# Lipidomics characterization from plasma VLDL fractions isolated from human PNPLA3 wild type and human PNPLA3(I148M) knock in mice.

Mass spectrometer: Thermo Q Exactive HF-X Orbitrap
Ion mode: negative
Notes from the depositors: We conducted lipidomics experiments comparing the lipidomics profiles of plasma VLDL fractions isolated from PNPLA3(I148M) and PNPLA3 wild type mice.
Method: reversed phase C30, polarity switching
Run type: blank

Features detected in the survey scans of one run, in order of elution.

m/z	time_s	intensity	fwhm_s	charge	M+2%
306.9191	1027	7.8e4	22	-	-
238.9317	1027	6.7e4	14	-	-
554.8736	1028	9.5e4	33	-	-
731.6205	1028	8.6e4	11	-	-
552.9422	1028	7.2e4	24	-	-
250.1592	1029	1.2e5	51	-	-
278.1108	1029	9.5e4	28	-	-
482.9576	1029	6.2e4	8	-	-
238.0077	1030	7.2e4	29	-	-
550.9444	1030	6.9e4	6	-	-
356.9011	1031	1.5e5	6	-	-
534.9314	1031	5.6e4	6	-	-
350.8674	1032	1.0e5	6	-	-
355.0869	1032	9.8e4	22	-	-
227.0280	1032	9.5e4	33	-	-
258.9164	1032	9.4e4	5	-	-
425.4001	1032	6.9e4	22	-	-
568.8924	1033	9.9e4	35	-	-
372.1269	1033	9.4e4	28	-	-
770.9612	1033	7.8e4	14	-	-
230.0412	1034	9.9e4	75	-	-
334.0267	1034	7.3e4	16	-	-
248.7294	1035	1.3e5	91	-	-
292.0904	1035	7.3e4	9	-	-
537.5258	1036	1.0e5	20	-	-
538.9261	1036	1.0e5	21	-	-
208.0725	1036	7.6e4	13	-	-
582.9088	1036	5.9e4	13	-	-
317.0966	1036	1.2e5	58	-	-
535.9355	1036	6.0e4	6	-	-
243.0604	1038	1.0e5	115	-	-
317.9653	1039	1.0e5	16	-	-
414.1244	1039	8.4e4	33	-	-
386.1297	1039	8.3e4	10	-	-
219.0983	1039	6.2e4	15	-	-
247.7957	1040	1.1e5	85	-	-
237.0756	1040	9.9e4	85	-	-
656.8224	1040	9.8e4	33	-	-
756.9448	1040	9.6e4	29	-	-
731.6217	1040	5.9e4	11	-	-
232.9318	1041	1.2e5	28	-	-
482.9572	1041	8.8e4	6	-	-
770.9588	1041	7.9e4	5	-	-
301.5254	1041	6.9e4	20	-	-
500.9063	1042	9.6e4	14	-	-
301.1150	1042	8.3e4	5	-	-
278.1110	1042	8.2e4	28	-	-
247.9831	1042	7.5e4	14	-	-
550.9449	1042	6.7e4	11	-	-
344.0903	1043	5.2e4	7	-	-
554.9370	1043	4.9e4	9	-	-
427.9713	1043	8.0e4	22	-	-
427.1561	1043	7.4e4	8	-	-
484.9545	1043	6.9e4	14	-	-
455.1514	1044	9.1e4	16	-	-
458.8946	1044	6.5e4	7	-	-
399.9601	1046	8.4e4	8	-	-
550.8811	1046	7.6e4	6	-	-
236.1056	1046	6.1e4	9	-	-
208.0494	1046	4.5e4	5	-	-
511.4735	1047	1.1e5	147	-	-
346.9973	1048	7.6e4	23	-	-
304.9143	1049	8.4e4	26	-	-
709.6472	1049	7.4e4	17	-	-
770.9609	1050	8.3e4	20	-	-
230.0975	1050	7.4e4	31	-	-
264.9342	1050	8.7e4	23	-	-
482.9573	1050	8.5e4	27	-	-
358.0868	1050	5.7e4	23	-	-
540.8578	1051	8.7e4	10	-	-
227.0280	1051	7.4e4	15	-	-
209.1541	1051	6.5e4	22	-	-
231.1100	1052	8.7e4	38	-	-
536.8638	1052	8.2e4	48	-	-
372.1270	1054	8.5e4	16	-	-
356.9011	1054	6.6e4	4	-	-
840.9451	1055	1.0e5	16	-	-
218.0780	1055	9.0e4	30	-	-
443.1513	1056	1.1e5	41	-	-
610.8418	1057	6.1e4	12	-	-
690.9546	1057	5.9e4	7	-	-
556.8724	1057	4.5e4	6	-	-
239.9026	1058	8.1e4	8	-	-
317.9656	1058	6.7e4	8	-	-
482.4662	1059	1.1e5	16	-	-
983.8408	1060	1.0e5	7	-	-
249.1181	1060	9.9e4	14	-	-
208.0725	1060	7.8e4	55	-	-
624.8601	1061	7.9e4	11	-	-
413.0905	1062	9.5e4	42	-	-
484.9547	1062	7.4e4	13	-	-
427.9714	1062	7.4e4	18	-	-
219.0983	1062	7.0e4	16	-	-
550.9446	1062	6.9e4	13	-	-
238.0077	1063	8.4e4	11	-	-
230.0977	1064	6.6e4	8	-	-
709.6474	1065	1.1e5	34	-	-
357.1528	1065	1.0e5	31	-	-
758.9421	1065	8.3e4	40	-	-
290.1193	1065	1.1e5	35	-	-
203.0205	1065	7.8e4	8	-	-
467.9480	1065	7.7e4	38	2	-
301.5247	1065	7.5e4	7	-	-
288.9363	1065	7.3e4	31	-	-
538.9263	1066	8.8e4	42	-	-
483.4425	1066	8.7e4	21	-	-
713.6212	1066	7.6e4	18	-	-
386.1296	1066	7.4e4	14	-	-
582.8816	1067	8.3e4	29	-	-
248.8287	1068	1.1e5	62	-	-
537.5255	1068	7.2e4	5	-	-
690.9548	1068	5.5e4	6	-	-
762.6009	1069	8.5e4	9	-	-
540.8573	1069	7.0e4	13	-	-
231.0481	1070	5.9e4	11	-	-
262.9894	1071	1.0e5	17	-	-
247.7958	1071	8.5e4	7	-	-
652.8286	1071	8.2e4	27	-	-
346.9971	1071	7.2e4	17	-	-
701.5848	1072	1.1e5	40	-	-
731.6221	1072	7.7e4	32	-	-
249.1193	1073	9.4e4	15	-	-
241.0944	1073	7.4e4	21	-	-
238.9318	1073	6.1e4	7	-	-
231.1101	1075	1.1e5	25	-	-
225.8968	1076	9.9e4	18	-	-
536.8640	1076	7.1e4	6	-	-
212.9106	1077	1.0e5	33	-	-
528.4696	1077	6.3e4	25	-	-
203.0205	1078	9.2e4	11	-	-
510.4968	1078	5.7e4	10	-	-
1079.8586	1079	1.2e5	4	-	-
991.9023	1079	1.1e5	6	-	-
249.1167	1079	1.0e5	47	-	-
325.1844	1079	9.9e4	47	-	-
358.0867	1079	7.1e4	17	-	-
238.0077	1079	6.1e4	7	-	-
690.9550	1080	8.0e4	6	-	-
266.9103	1080	7.7e4	31	-	-
500.4389	1080	6.0e4	8	-	-
232.9319	1080	1.1e5	22	-	-
425.4005	1080	7.6e4	5	-	-
285.9675	1080	6.8e4	10	-	-
331.1127	1081	7.8e4	15	-	-
576.8822	1081	6.0e4	8	-	-
369.1030	1082	1.2e5	40	-	-
743.5953	1082	6.6e4	10	-	-
656.8228	1083	1.1e5	33	-	-
262.9894	1084	8.2e4	8	-	-
301.5280	1084	7.4e4	5	-	-
610.8426	1084	6.3e4	10	-	-
1029.8705	1085	8.1e4	11	-	-
551.5415	1085	7.9e4	16	-	-
385.9391	1085	6.2e4	11	-	-
249.2140	1086	8.9e4	16	-	-
315.0823	1086	8.7e4	5	-	-
230.0975	1086	7.5e4	41	-	-
290.1194	1087	9.5e4	6	-	-
232.9320	1087	1.0e5	6	-	-
285.9092	1087	9.3e4	8	-	-
238.9318	1087	8.2e4	44	-	-
540.8580	1087	6.8e4	15	-	-
758.9424	1088	1.1e5	10	-	-
484.9547	1088	7.3e4	16	-	-
334.0268	1088	7.1e4	8	-	-
209.1543	1089	7.7e4	23	-	-
264.9344	1090	8.2e4	17	-	-
656.8858	1090	7.7e4	11	-	-
236.1057	1090	7.7e4	9	-	-
640.8101	1090	7.6e4	23	-	-
273.1204	1090	6.6e4	18	-	-
472.9352	1090	6.2e4	8	-	-
236.9297	1091	1.3e5	36	-	-
482.9578	1091	7.2e4	18	-	-
756.9454	1092	1.1e5	22	-	-
238.0077	1092	7.0e4	8	-	-
467.9477	1092	6.5e4	17	-	-
386.1297	1092	6.0e4	6	-	-
230.0413	1093	7.6e4	18	-	-
534.9320	1093	5.7e4	4	-	-
279.0098	1094	8.1e4	10	-	-
920.9517	1094	8.0e4	7	-	-
262.9894	1094	8.0e4	11	-	-
616.8704	1094	6.8e4	17	-	-
652.8283	1094	6.7e4	7	-	-
483.4427	1094	9.7e4	16	-	-
285.9673	1094	8.8e4	6	-	-
231.0484	1094	7.4e4	12	-	-
371.1688	1094	7.1e4	4	-	-
550.8804	1094	6.2e4	27	-	-
500.9065	1094	6.1e4	7	-	-
317.9656	1095	8.6e4	43	-	-
1012.8743	1095	6.4e4	7	-	-
224.9009	1096	1.6e5	82	-	-
414.1246	1096	8.3e4	49	-	-
228.9638	1096	6.4e4	5	-	-
582.9093	1096	6.4e4	10	-	-
249.2143	1097	9.2e4	11	-	-
203.0206	1097	7.3e4	16	-	-
743.5958	1097	5.5e4	10	-	-
